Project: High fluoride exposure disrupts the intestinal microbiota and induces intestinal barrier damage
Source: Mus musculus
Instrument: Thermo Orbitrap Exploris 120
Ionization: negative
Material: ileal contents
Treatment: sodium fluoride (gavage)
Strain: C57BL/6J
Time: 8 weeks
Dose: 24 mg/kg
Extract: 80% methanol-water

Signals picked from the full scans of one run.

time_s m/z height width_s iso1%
247 992.657 8.6e5 2 72
247 928.472 8.0e5 2 -
247 455.134 6.2e5 2 -
247 199.097 5.4e5 2 -
247 580.255 5.3e5 3 -
247 356.153 1.3e6 3 -
247 622.443 8.2e5 2 -
247 513.345 5.7e5 1 -
247 313.107 5.6e5 2 -
247 453.285 2.0e6 5 27
247 564.437 2.0e6 4 -
247 366.101 1.2e6 3 23
247 536.324 9.8e5 2 28
247 525.271 6.8e5 3 -
248 677.353 1.8e6 2 53
248 228.009 1.5e6 11 -
248 352.121 1.3e6 3 -
248 482.257 1.0e6 4 -
248 514.303 1.0e6 2 -
248 649.322 6.6e5 3 -
248 381.227 5.9e5 2 -
248 731.384 5.9e5 3 -
248 160.842 5.7e5 6 -
248 553.246 5.5e5 3 45
248 350.106 1.8e6 4 29
248 501.287 1.6e6 4 24
248 197.807 8.5e5 6 -
248 549.390 8.4e5 2 -
248 593.343 7.5e5 2 39
248 195.810 7.0e5 5 -
248 259.097 6.1e5 2 -
248 519.307 3.2e6 2 33
248 432.241 9.5e5 5 -
248 497.239 8.5e5 3 -
248 419.243 5.9e5 3 -
248 551.322 5.8e5 3 -
248 885.549 5.3e5 2 -
248 345.227 1.1e6 8 29
248 408.251 9.0e5 2 -
248 633.294 5.3e5 4 -
249 335.170 1.4e6 2 -
249 435.270 6.7e5 2 -
249 475.305 5.2e5 2 -
249 533.322 3.7e6 2 37
249 472.254 2.5e6 2 -
249 521.323 2.1e6 2 35
249 394.067 1.1e6 4 -
249 527.360 9.9e5 2 -
249 411.205 8.6e5 4 28
249 409.258 5.4e5 3 -
249 677.329 3.1e6 2 48
249 416.210 1.6e6 3 28
249 486.271 1.0e6 3 40
249 915.665 8.2e5 2 57
249 505.264 7.3e5 3 -
249 507.107 5.8e5 2 -
250 542.315 2.9e6 2 36
250 552.297 1.1e6 3 41
250 337.038 1.5e6 5 23
250 435.223 1.1e6 6 -
250 719.313 5.9e5 2 72
250 752.407 5.7e5 3 59
250 257.139 5.1e5 4 -
250 321.043 4.2e6 4 -
250 922.569 1.9e6 4 46
250 571.312 1.8e6 6 -
250 491.284 1.6e6 8 -
250 980.575 1.4e6 3 61
250 773.283 5.6e5 4 -
250 477.285 5.2e5 3 -
250 547.386 5.1e5 2 -
250 938.563 4.1e6 3 47
250 459.251 3.0e6 3 29
250 199.996 2.8e6 18 -
250 565.396 2.3e6 2 31
250 546.282 7.5e5 5 -
250 455.264 5.3e5 3 -
251 590.245 2.8e6 4 31
251 551.285 1.5e6 2 -
251 524.269 6.1e5 2 -
251 364.179 5.7e5 3 -
251 455.173 5.7e5 9 -
251 503.300 2.1e6 4 27
251 845.540 1.0e6 2 53
251 449.184 6.3e5 5 -
251 458.275 1.9e6 3 27
251 709.320 1.1e6 2 68
251 507.749 9.8e5 3 -
251 444.259 6.2e5 3 -
251 241.108 6.0e5 2 -
252 508.757 3.1e6 6 47
252 486.252 2.3e6 6 22
252 888.582 1.5e6 2 50
252 679.368 7.4e5 6 38
252 591.326 6.7e5 2 -
252 487.305 6.2e5 2 -
252 628.789 6.2e5 1 70
252 722.398 5.3e5 3 -
252 201.113 1.3e6 3 -
252 635.343 1.2e6 2 47
